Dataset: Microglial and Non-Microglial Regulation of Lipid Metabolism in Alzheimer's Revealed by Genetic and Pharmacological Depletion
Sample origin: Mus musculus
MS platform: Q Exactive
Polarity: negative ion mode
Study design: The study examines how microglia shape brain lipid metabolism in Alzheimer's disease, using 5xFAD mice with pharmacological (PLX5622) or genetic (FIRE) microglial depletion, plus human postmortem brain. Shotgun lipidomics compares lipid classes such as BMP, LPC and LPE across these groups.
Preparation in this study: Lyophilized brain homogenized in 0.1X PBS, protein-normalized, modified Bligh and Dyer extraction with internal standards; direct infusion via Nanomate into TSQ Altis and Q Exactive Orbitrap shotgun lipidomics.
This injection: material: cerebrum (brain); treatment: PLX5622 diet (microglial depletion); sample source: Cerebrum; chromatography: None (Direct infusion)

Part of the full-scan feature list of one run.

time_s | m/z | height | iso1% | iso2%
33 | 771.978 | 2.8e4 | - | -
33 | 911.559 | 2.8e4 | - | -
33 | 776.558 | 2.5e4 | - | -
33 | 906.632 | 1.3e5 | - | -
33 | 844.605 | 4.8e4 | - | -
33 | 784.985 | 4.0e4 | - | -
33 | 887.476 | 3.2e4 | 45 | -
33 | 855.499 | 2.9e4 | 40 | -
33 | 841.565 | 2.3e4 | - | -
33 | 826.548 | 2.1e4 | - | -
34 | 747.978 | 8.1e4 | - | -
34 | 604.313 | 3.1e4 | - | -
34 | 599.526 | 2.3e4 | - | -
34 | 683.499 | 2.0e4 | - | -
34 | 559.471 | 1.9e4 | - | -
34 | 889.558 | 1.8e4 | - | -
34 | 740.007 | 3.5e4 | - | -
34 | 819.515 | 2.7e4 | - | -
35 | 761.993 | 1.0e5 | 40 | -
35 | 726.499 | 7.1e4 | - | -
35 | 723.978 | 5.7e4 | - | -
35 | 678.402 | 4.2e4 | - | -
35 | 593.407 | 3.8e4 | - | -
35 | 711.365 | 2.6e4 | - | -
35 | 571.349 | 2.6e4 | - | -
35 | 721.962 | 2.6e4 | - | -
35 | 581.512 | 2.5e4 | - | -
35 | 663.056 | 2.1e4 | - | -
35 | 651.133 | 2.1e4 | - | -
35 | 867.505 | 2.1e4 | - | -
35 | 785.992 | 1.8e4 | - | -
35 | 699.978 | 1.8e4 | - | -
35 | 738.499 | 1.0e5 | 61 | -
35 | 650.401 | 6.9e4 | - | -
35 | 751.503 | 5.4e4 | - | -
35 | 722.511 | 3.2e4 | - | -
35 | 758.495 | 3.1e4 | - | -
35 | 711.978 | 2.8e4 | - | -
35 | 838.539 | 2.5e4 | - | -
36 | 759.476 | 4.4e4 | - | -
36 | 678.463 | 3.7e4 | - | -
36 | 609.948 | 3.5e4 | - | -
36 | 774.998 | 2.3e4 | - | -
38 | 762.494 | 2.7e4 | - | -
38 | 699.476 | 1.9e4 | - | -
38 | 726.944 | 2.4e4 | - | -
39 | 576.952 | 2.2e4 | - | -
40 | 750.498 | 1.1e5 | - | -
40 | 737.993 | 1.0e5 | - | -
40 | 724.985 | 9.7e4 | - | -
40 | 773.993 | 6.9e4 | - | -
40 | 713.492 | 4.7e4 | - | -
40 | 751.544 | 4.7e4 | - | -
40 | 724.498 | 4.0e4 | - | -
40 | 834.567 | 3.6e4 | - | -
40 | 917.536 | 1.9e4 | - | -
40 | 840.529 | 1.9e4 | - | -
40 | 594.961 | 2.8e4 | - | -
41 | 722.467 | 2.9e4 | - | -
42 | 774.496 | 3.7e4 | - | -
42 | 812.539 | 8.2e4 | 62 | -
43 | 878.600 | 1.4e5 | - | -
43 | 833.515 | 1.4e5 | - | -
43 | 862.605 | 8.4e4 | - | -
43 | 808.511 | 8.4e4 | - | -
43 | 806.545 | 7.0e4 | - | -
43 | 699.494 | 5.7e4 | 46 | -
43 | 780.527 | 5.7e4 | - | -
43 | 834.485 | 4.9e4 | - | -
43 | 749.529 | 4.1e4 | - | -
43 | 770.425 | 4.0e4 | 57 | -
43 | 838.539 | 3.9e4 | - | -
43 | 786.391 | 3.7e4 | - | -
43 | 876.585 | 3.2e4 | - | -
43 | 786.562 | 3.1e4 | - | -
43 | 796.541 | 2.9e4 | - | -
43 | 892.531 | 2.9e4 | - | -
43 | 826.514 | 2.6e4 | - | -
43 | 818.580 | 2.3e4 | - | -
43 | 850.569 | 2.2e4 | - | -
43 | 860.524 | 2.0e4 | - | -
43 | 713.030 | 2.0e4 | - | -
43 | 877.625 | 2.0e4 | - | -
43 | 718.959 | 1.9e4 | - | -
43 | 958.789 | 1.8e4 | - | -
43 | 619.414 | 6.3e5 | 29 | -
43 | 591.401 | 4.1e5 | - | -
43 | 701.510 | 1.8e5 | 51 | 10
43 | 761.491 | 1.3e5 | - | -
43 | 681.441 | 1.1e5 | - | -
43 | 724.483 | 9.6e4 | - | -
43 | 739.001 | 9.0e4 | - | -
43 | 773.530 | 8.7e4 | - | -
43 | 773.491 | 8.2e4 | - | -
43 | 832.547 | 7.8e4 | - | -
43 | 728.009 | 7.7e4 | - | -
43 | 857.466 | 7.4e4 | - | -
43 | 603.321 | 7.4e4 | - | -
43 | 695.476 | 7.2e4 | - | -
43 | 760.484 | 6.9e4 | 103 | -
43 | 879.498 | 6.8e4 | - | -
43 | 723.476 | 6.7e4 | - | -
43 | 665.438 | 5.5e4 | - | -
43 | 727.001 | 5.4e4 | - | -
43 | 784.547 | 5.2e4 | - | -
43 | 784.484 | 4.8e4 | - | -
43 | 678.402 | 4.7e4 | 36 | -
43 | 821.543 | 4.2e4 | 53 | -
43 | 721.460 | 4.0e4 | - | -
43 | 712.483 | 3.9e4 | - | -
43 | 711.474 | 3.7e4 | - | -
43 | 559.951 | 3.6e4 | - | -
43 | 734.470 | 3.4e4 | 134 | -
43 | 821.514 | 3.3e4 | - | -
43 | 861.592 | 2.8e4 | - | -
43 | 771.475 | 2.6e4 | - | -
43 | 617.355 | 2.5e4 | - | -
43 | 721.335 | 2.2e4 | - | -
43 | 642.944 | 2.2e4 | - | -
43 | 592.947 | 2.0e4 | - | -
43 | 752.007 | 2.0e4 | - | -
43 | 787.852 | 1.9e4 | - | -
43 | 660.386 | 1.8e4 | - | -
44 | 713.993 | 5.0e4 | 45 | -
44 | 700.525 | 3.1e4 | - | -
46 | 694.472 | 4.3e5 | - | -
46 | 726.369 | 2.8e5 | - | -
46 | 863.562 | 1.5e5 | - | -
46 | 749.993 | 1.4e5 | - | -
46 | 723.494 | 1.1e5 | - | -
46 | 806.495 | 9.8e4 | - | -
46 | 727.507 | 9.6e4 | - | -
46 | 748.483 | 9.1e4 | - | -
46 | 820.510 | 8.8e4 | - | -
46 | 905.619 | 8.7e4 | - | -
46 | 809.515 | 7.8e4 | - | -
46 | 860.589 | 7.4e4 | - | -
46 | 866.501 | 6.3e4 | - | -
46 | 678.463 | 4.9e4 | 35 | -
46 | 830.589 | 4.2e4 | - | -
46 | 718.463 | 4.1e4 | 56 | -
46 | 710.970 | 4.1e4 | - | -
46 | 880.509 | 3.6e4 | - | -
46 | 771.392 | 3.5e4 | - | -
46 | 913.578 | 3.2e4 | - | -
46 | 651.405 | 3.2e4 | - | -
46 | 836.575 | 3.0e4 | - | -
46 | 750.479 | 3.0e4 | - | -
46 | 871.531 | 3.0e4 | - | -
46 | 722.970 | 2.9e4 | - | -
46 | 557.308 | 2.8e4 | - | -
46 | 796.483 | 2.7e4 | - | -
46 | 746.970 | 2.7e4 | - | -
46 | 647.043 | 2.4e4 | - | -
46 | 771.978 | 2.4e4 | - | -
46 | 634.335 | 2.4e4 | - | -
46 | 678.471 | 2.4e4 | - | -
46 | 624.278 | 2.3e4 | - | -
46 | 856.604 | 2.2e4 | - | -
46 | 880.609 | 2.2e4 | - | -
46 | 754.572 | 2.0e4 | - | -
46 | 682.443 | 1.9e4 | - | -
46 | 552.271 | 1.9e4 | - | -
46 | 872.635 | 1.9e4 | - | -
46 | 775.530 | 1.9e4 | - | -
46 | 812.578 | 1.8e4 | - | -
46 | 841.499 | 4.2e4 | - | -
46 | 870.943 | 4.1e4 | - | -
46 | 785.488 | 3.3e4 | - | -
46 | 758.469 | 3.0e4 | - | -
47 | 812.541 | 9.2e4 | - | -
47 | 712.986 | 3.4e4 | - | -
47 | 845.608 | 2.6e4 | - | -
47 | 826.513 | 2.2e4 | - | -
47 | 747.495 | 2.0e4 | - | -
47 | 657.484 | 1.8e4 | - | -
48 | 841.566 | 1.9e4 | - | -
49 | 812.534 | 4.3e4 | - | -
49 | 787.566 | 1.9e4 | - | -
51 | 957.786 | 2.5e4 | - | -
52 | 833.551 | 4.2e4 | - | -
52 | 902.636 | 2.1e4 | - | -
53 | 725.489 | 7.8e4 | - | -
53 | 892.616 | 4.5e4 | 56 | -
53 | 776.556 | 2.7e4 | - | -
53 | 834.526 | 9.2e6 | 52 | 16
53 | 678.432 | 8.9e6 | 38 | 9
53 | 885.546 | 3.8e6 | 52 | 15
53 | 788.542 | 2.2e6 | 46 | 9
53 | 778.511 | 1.2e6 | 42 | 9
53 | 693.468 | 9.7e5 | - | -
53 | 888.620 | 8.6e5 | 52 | -
53 | 857.515 | 8.2e5 | 51 | 15
53 | 572.306 | 8.2e5 | 32 | 7
53 | 786.526 | 8.0e5 | 49 | -
53 | 883.531 | 7.8e5 | 50 | -
53 | 810.526 | 7.7e5 | 48 | -
53 | 838.557 | 6.3e5 | 61 | 14
53 | 760.510 | 2.9e5 | 45 | -
53 | 747.515 | 2.9e5 | 32 | 13
53 | 832.511 | 2.7e5 | - | -
53 | 744.479 | 2.7e5 | 44 | 11
53 | 628.369 | 2.6e5 | 34 | -
53 | 673.479 | 2.5e5 | 45 | 10
53 | 848.541 | 2.4e5 | 53 | 13
53 | 766.536 | 2.4e5 | - | -
53 | 882.526 | 2.3e5 | - | -
53 | 602.317 | 2.0e5 | - | -
53 | 824.542 | 1.6e5 | - | -
53 | 878.495 | 1.6e5 | - | -
53 | 756.380 | 1.5e5 | - | -
53 | 816.573 | 1.5e5 | - | -
53 | 865.499 | 1.4e5 | - | -
53 | 658.380 | 1.4e5 | - | -
53 | 881.515 | 1.3e5 | - | -
53 | 909.547 | 1.3e5 | - | -
53 | 746.510 | 1.2e5 | - | -
53 | 727.373 | 1.1e5 | 24 | -
53 | 891.641 | 9.5e4 | - | -
53 | 814.558 | 8.7e4 | 60 | -
53 | 797.531 | 8.6e4 | - | -
53 | 673.392 | 8.6e4 | - | -
53 | 769.500 | 7.9e4 | 49 | -
53 | 886.603 | 7.9e4 | - | -
53 | 808.547 | 7.8e4 | 44 | -
53 | 827.455 | 7.7e4 | 35 | -
53 | 804.515 | 7.4e4 | - | -
53 | 842.588 | 6.8e4 | - | -
53 | 861.546 | 6.3e4 | 46 | -
53 | 665.438 | 6.1e4 | - | -
53 | 813.547 | 5.7e4 | - | -
53 | 850.521 | 5.6e4 | - | -
53 | 858.468 | 5.0e4 | - | -
53 | 695.462 | 4.6e4 | - | -
53 | 802.557 | 4.3e4 | 56 | -
53 | 795.515 | 4.0e4 | - | -
53 | 774.496 | 3.8e4 | - | -
53 | 887.476 | 3.7e4 | - | -
53 | 785.550 | 3.5e4 | - | -
53 | 800.542 | 3.5e4 | - | -
53 | 870.620 | 3.5e4 | 40 | -
53 | 688.390 | 3.5e4 | - | -
53 | 792.542 | 3.5e4 | - | -
53 | 818.531 | 3.5e4 | - | -
53 | 830.532 | 3.3e4 | - | -
53 | 710.372 | 3.3e4 | - | -
53 | 712.483 | 3.3e4 | - | -
53 | 822.541 | 3.3e4 | - | -
53 | 852.573 | 3.1e4 | - | -
53 | 876.621 | 3.0e4 | - | -
53 | 567.533 | 3.0e4 | - | -
53 | 782.495 | 2.9e4 | - | -
53 | 703.516 | 2.9e4 | - | -
53 | 874.605 | 2.9e4 | 71 | -
53 | 685.515 | 2.9e4 | - | -
53 | 684.998 | 2.9e4 | - | -
53 | 794.567 | 2.7e4 | - | -
53 | 647.463 | 2.7e4 | - | -
53 | 754.573 | 2.6e4 | - | -
53 | 745.500 | 2.6e4 | - | -
53 | 759.464 | 2.5e4 | - | -
53 | 822.576 | 2.5e4 | - | -
53 | 907.531 | 2.5e4 | - | -
53 | 880.606 | 2.4e4 | - | -
53 | 842.503 | 2.4e4 | - | -
53 | 723.514 | 2.4e4 | - | -
53 | 742.938 | 2.3e4 | - | -
53 | 779.575 | 2.3e4 | - | -
53 | 559.471 | 2.2e4 | - | -
53 | 789.475 | 2.1e4 | - | -
53 | 866.589 | 2.1e4 | - | -
53 | 724.447 | 2.0e4 | - | -
53 | 759.535 | 2.0e4 | - | -
53 | 793.499 | 2.0e4 | - | -
53 | 799.537 | 1.8e4 | - | -
53 | 850.569 | 1.8e4 | - | -
54 | 864.566 | 7.1e4 | - | -
54 | 975.779 | 6.0e4 | 55 | -
54 | 772.526 | 5.8e4 | - | -
54 | 643.381 | 5.4e4 | - | -
54 | 941.802 | 4.6e4 | - | -
54 | 659.548 | 4.2e4 | - | -
54 | 741.381 | 4.2e4 | - | -
54 | 679.358 | 4.0e4 | - | -
54 | 751.544 | 4.0e4 | - | -
54 | 718.464 | 3.8e4 | - | -
54 | 854.495 | 3.7e4 | - | -
54 | 593.127 | 3.6e4 | - | -
54 | 776.506 | 3.3e4 | - | -
54 | 774.526 | 3.2e4 | - | -
54 | 746.990 | 2.9e4 | - | -
54 | 598.359 | 2.8e4 | - | -
54 | 943.537 | 2.8e4 | - | -
54 | 728.510 | 2.8e4 | - | -
54 | 846.525 | 2.6e4 | - | -
54 | 665.349 | 2.5e4 | - | -
54 | 835.487 | 2.4e4 | - | -
54 | 683.001 | 2.4e4 | 72 | -
54 | 732.479 | 2.2e4 | 88 | -
54 | 601.064 | 2.2e4 | - | -
54 | 822.524 | 2.1e4 | - | -
54 | 784.510 | 1.9e4 | - | -
54 | 642.944 | 1.8e4 | - | -
54 | 610.280 | 3.2e4 | - | -
54 | 557.308 | 2.6e4 | - | -
54 | 647.043 | 2.0e4 | - | -
54 | 692.412 | 1.8e4 | - | -
54 | 934.940 | 1.8e4 | - | -
55 | 910.550 | 8.1e4 | - | -
55 | 663.422 | 7.6e4 | - | -
55 | 812.540 | 7.5e4 | - | -
55 | 825.545 | 7.2e4 | 23 | -
55 | 817.577 | 6.9e4 | 25 | -
55 | 772.484 | 6.6e4 | - | -
55 | 757.383 | 5.2e4 | - | -
55 | 863.607 | 5.0e4 | - | -
55 | 659.383 | 4.7e4 | - | -
55 | 807.498 | 4.5e4 | - | -
55 | 632.328 | 4.4e4 | - | -
55 | 805.518 | 3.9e4 | - | -
55 | 843.592 | 3.8e4 | - | -
55 | 749.531 | 3.6e4 | - | -
55 | 674.395 | 3.2e4 | - | -
55 | 892.641 | 3.0e4 | - | -
55 | 557.334 | 3.0e4 | - | -
55 | 851.525 | 2.8e4 | - | -
55 | 838.539 | 2.6e4 | - | -
55 | 769.532 | 2.6e4 | 61 | -
55 | 736.439 | 2.5e4 | - | -
55 | 821.854 | 1.9e4 | - | -
55 | 840.529 | 1.9e4 | - | -
55 | 867.504 | 1.9e4 | - | -
55 | 759.977 | 5.5e4 | - | -
55 | 776.556 | 3.3e4 | - | -
55 | 711.365 | 3.0e4 | - | -
55 | 565.518 | 3.0e4 | - | -
55 | 795.570 | 2.8e4 | - | -
55 | 796.985 | 2.3e4 | - | -
55 | 721.461 | 2.3e4 | 95 | -
55 | 649.406 | 2.3e4 | - | -
55 | 745.556 | 2.2e4 | - | -
55 | 758.969 | 2.1e4 | - | -
55 | 602.426 | 2.1e4 | - | -
55 | 865.569 | 2.0e4 | - | -
55 | 693.610 | 1.9e4 | - | -
56 | 765.524 | 3.0e4 | - | -
57 | 699.014 | 2.1e4 | - | -
58 | 571.495 | 3.5e4 | - | -
58 | 724.430 | 2.1e4 | - | -
58 | 902.636 | 2.1e4 | - | -
58 | 660.551 | 2.0e4 | 74 | -
59 | 739.506 | 5.9e4 | - | -
59 | 688.480 | 5.5e4 | - | -
59 | 764.521 | 5.5e4 | - | -
59 | 798.535 | 5.2e4 | - | -
59 | 784.547 | 5.0e4 | - | -
59 | 942.805 | 3.6e4 | 48 | -
59 | 700.525 | 3.5e4 | - | -
59 | 887.608 | 3.5e4 | - | -
59 | 664.425 | 3.1e4 | - | -
59 | 592.947 | 2.8e4 | - | -
59 | 860.542 | 2.5e4 | - | -
59 | 693.522 | 2.4e4 | - | -
59 | 600.510 | 2.3e4 | - | -
59 | 624.278 | 2.2e4 | - | -
59 | 834.493 | 2.1e4 | - | -
59 | 831.535 | 2.0e4 | - | -
59 | 844.559 | 1.9e4 | - | -
59 | 856.505 | 1.9e4 | - | -
59 | 877.624 | 1.9e4 | - | -
59 | 721.499 | 4.2e4 | - | -
59 | 644.957 | 2.6e4 | - | -
59 | 630.375 | 2.4e4 | - | -
59 | 717.111 | 2.3e4 | - | -
59 | 888.479 | 2.3e4 | - | -
59 | 771.475 | 2.1e4 | - | -
59 | 836.576 | 2.0e4 | - | -
60 | 693.497 | 1.9e4 | - | -
62 | 678.463 | 2.9e4 | - | -
65 | 780.528 | 2.8e4 | - | -
66 | 812.540 | 5.2e4 | - | -
66 | 700.525 | 3.1e4 | - | -
66 | 838.539 | 2.2e4 | - | -
66 | 763.508 | 7.8e4 | - | -
66 | 714.497 | 2.7e4 | - | -
66 | 559.471 | 2.2e4 | - | -
66 | 789.476 | 2.1e4 | - | -
66 | 803.560 | 2.1e4 | - | -
68 | 678.462 | 2.5e4 | - | -
69 | 713.993 | 3.7e4 | - | -
69 | 794.567 | 2.7e4 | 73 | -
69 | 913.577 | 2.5e4 | - | -
69 | 894.941 | 2.3e4 | - | -
69 | 846.526 | 2.2e4 | - | -
69 | 892.644 | 2.0e4 | - | -
70 | 791.538 | 1.4e5 | - | -
70 | 774.542 | 1.3e5 | - | -
70 | 767.540 | 1.0e5 | - | -
70 | 726.541 | 7.7e4 | - | -
70 | 742.537 | 4.3e4 | - | -
